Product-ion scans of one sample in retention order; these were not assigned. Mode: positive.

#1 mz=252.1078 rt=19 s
[136.0606,100.00]
[119.0330,15.54]
[137.0618,13.23]
[94.0375,11.75]
[157.9869,8.79]
[119.0023,7.03]
[133.0401,7.03]
[89.9481,6.75]
[130.9572,6.48]
[179.0572,6.48]
[136.1697,6.29]
[128.9630,6.11]
[84.9608,5.92]
[110.0061,5.83]
[104.1058,5.46]
[149.0255,4.16]

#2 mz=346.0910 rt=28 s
[136.0603,100.00]
[137.0656,16.85]
[112.9988,10.66]
[194.9900,10.24]
[268.1059,9.70]
[124.0070,8.10]
[130.0469,7.46]
[180.0725,7.25]
[161.0276,7.04]
[145.1011,6.93]
[209.1333,6.93]
[119.0364,6.71]
[138.0444,5.55]

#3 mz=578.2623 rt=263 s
[578.2606,100.00]
[413.1878,38.16]
[335.1383,33.74]
[414.1861,33.54]
[248.1021,27.91]
[336.1462,24.50]
[351.2547,16.26]
[561.2570,15.26]
[213.1253,14.45]
[111.0619,14.26]
[369.1282,14.26]
[170.0528,13.85]
[231.1137,13.05]
[265.1012,12.85]
[293.1334,12.85]
[415.1852,12.85]
[129.0673,12.65]
[220.2002,12.05]
[345.0679,12.05]
[415.2501,12.05]
[356.1221,11.65]
[136.1192,11.44]

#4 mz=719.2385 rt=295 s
[658.2245,100.00]
[657.2199,88.72]
[599.2068,34.03]
[597.1981,31.79]
[598.2036,26.54]
[659.2164,21.78]
[570.2078,16.70]
[511.1476,14.62]
[646.2196,13.51]
[210.2017,12.24]
[391.2252,11.93]
[335.0428,11.60]
[389.1574,11.60]
[553.1829,11.29]
[715.1329,11.13]
[93.0670,10.81]
[203.2396,10.81]
[221.1010,10.65]
[577.3385,10.65]
[176.8702,10.49]
[660.2289,10.49]
[330.8245,10.33]

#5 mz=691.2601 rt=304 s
[691.2569,100.00]
[661.2493,21.02]
[367.2380,18.68]
[333.2046,16.21]
[673.2625,16.21]
[660.2413,16.08]
[227.1667,15.53]
[573.2307,14.83]
[387.2034,14.28]
[674.2620,12.36]
[675.2540,12.36]
[339.1758,11.95]
[461.1872,10.71]
[379.2013,10.58]
[138.0533,10.03]
[659.2379,9.89]
[662.2579,9.89]
[374.2136,9.48]
[193.1210,9.34]
[230.1145,9.34]
[162.0408,9.20]
[559.2034,9.20]

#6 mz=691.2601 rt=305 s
[691.2593,100.00]
[660.2346,18.88]
[661.2421,17.66]
[673.2454,14.73]
[674.2610,12.09]
[601.2293,8.73]
[659.2382,8.58]
[663.2292,7.58]
[600.2181,7.23]
[333.2042,6.79]
[574.2383,6.29]
[349.2007,6.01]
[662.2381,5.65]
[194.0256,5.58]
[514.1799,5.36]
[359.1937,5.29]
[403.2476,5.29]
[171.1122,5.22]
[81.0637,4.93]
[573.2424,4.93]
[604.2246,4.86]
[383.2662,4.72]

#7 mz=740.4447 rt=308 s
[342.1996,100.00]
[441.2708,98.83]
[381.2043,36.25]
[243.1318,31.27]
[405.2154,22.31]
[120.0793,21.31]
[355.1861,19.92]
[383.2007,19.32]
[123.9343,17.93]
[387.2201,17.53]
[225.1238,17.13]
[367.2430,16.74]
[343.2057,15.73]
[389.2274,15.73]
[361.1952,15.54]
[387.1797,15.54]
[178.1123,14.75]
[172.1488,14.34]
[124.0383,13.94]
[364.2031,13.75]
[395.2041,13.75]
[375.2164,13.55]

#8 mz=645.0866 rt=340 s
[335.2195,100.00]
[609.1089,56.20]
[643.2777,24.54]
[611.1087,16.54]
[610.1150,15.60]
[336.2214,15.04]
[645.0854,12.03]
[410.0798,11.84]
[411.0903,11.56]
[362.2290,11.47]
[331.1835,10.24]
[361.2314,9.77]
[357.2016,8.46]
[539.0616,7.89]
[295.2231,7.71]
[412.0869,7.52]
[463.1443,7.14]
[566.2462,7.14]
[113.0589,6.95]
[263.1400,6.58]
[625.2689,6.58]
[306.1801,6.48]

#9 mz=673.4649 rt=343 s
[361.2346,100.00]
[337.1034,30.15]
[362.2363,29.64]
[357.2023,28.86]
[336.2245,19.45]
[358.2130,16.97]
[608.2493,15.66]
[338.1059,15.54]
[335.2190,12.54]
[343.1851,11.49]
[671.3707,10.71]
[138.0300,10.58]
[209.1221,10.58]
[333.1217,10.58]
[383.2152,10.58]
[359.2188,10.31]
[319.2282,9.92]
[339.2583,9.92]
[367.2080,9.92]
[225.0317,9.79]
[295.0786,9.40]
[503.2134,9.40]

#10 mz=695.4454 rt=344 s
[361.2351,100.00]
[357.2047,24.26]
[358.2052,21.52]
[362.2359,17.92]
[359.2183,13.35]
[361.3143,10.69]
[379.1864,8.38]
[383.2176,7.83]
[343.2278,6.95]
[363.2415,6.95]
[550.0648,6.61]
[387.2236,6.13]
[346.2095,5.31]
[85.0655,5.04]
[229.1473,5.04]
[266.8256,4.97]
[335.2098,4.90]
[217.1599,4.84]
[309.1572,4.84]
[333.2045,4.84]
[335.1783,4.63]
[251.1771,4.57]

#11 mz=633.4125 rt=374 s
[315.1931,100.00]
[339.1925,76.12]
[341.2051,26.51]
[316.1965,17.40]
[340.1942,12.62]
[342.2150,10.48]
[337.1088,8.34]
[107.0822,7.80]
[167.1059,7.39]
[343.2195,6.43]
[311.1248,6.31]
[317.2036,5.90]
[323.1974,5.66]
[213.1369,4.82]
[197.1289,4.76]
[337.1781,4.71]
[406.7187,4.59]
[121.0629,4.53]
[288.1435,4.23]
[257.1847,4.11]
[313.2076,4.11]
[353.2393,4.11]

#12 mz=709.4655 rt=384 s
[371.2193,100.00]
[387.2487,25.54]
[372.2220,24.65]
[361.2355,16.48]
[343.2248,13.67]
[344.2275,7.97]
[373.2281,7.32]
[362.2395,4.58]
[349.2363,4.48]
[388.2565,4.07]
[365.2088,4.00]
[344.2608,3.59]
[366.2046,3.28]
[345.2299,3.18]
[369.2458,2.94]
[344.1498,2.73]
[374.2359,2.73]
[193.0845,2.63]
[172.8722,2.60]
[265.1115,2.43]
[321.2506,2.33]
[147.0405,2.26]

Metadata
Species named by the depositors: Porites
Instrument: maXis
Method: maXis QTOF
Title: Coral Interface Metabolomics
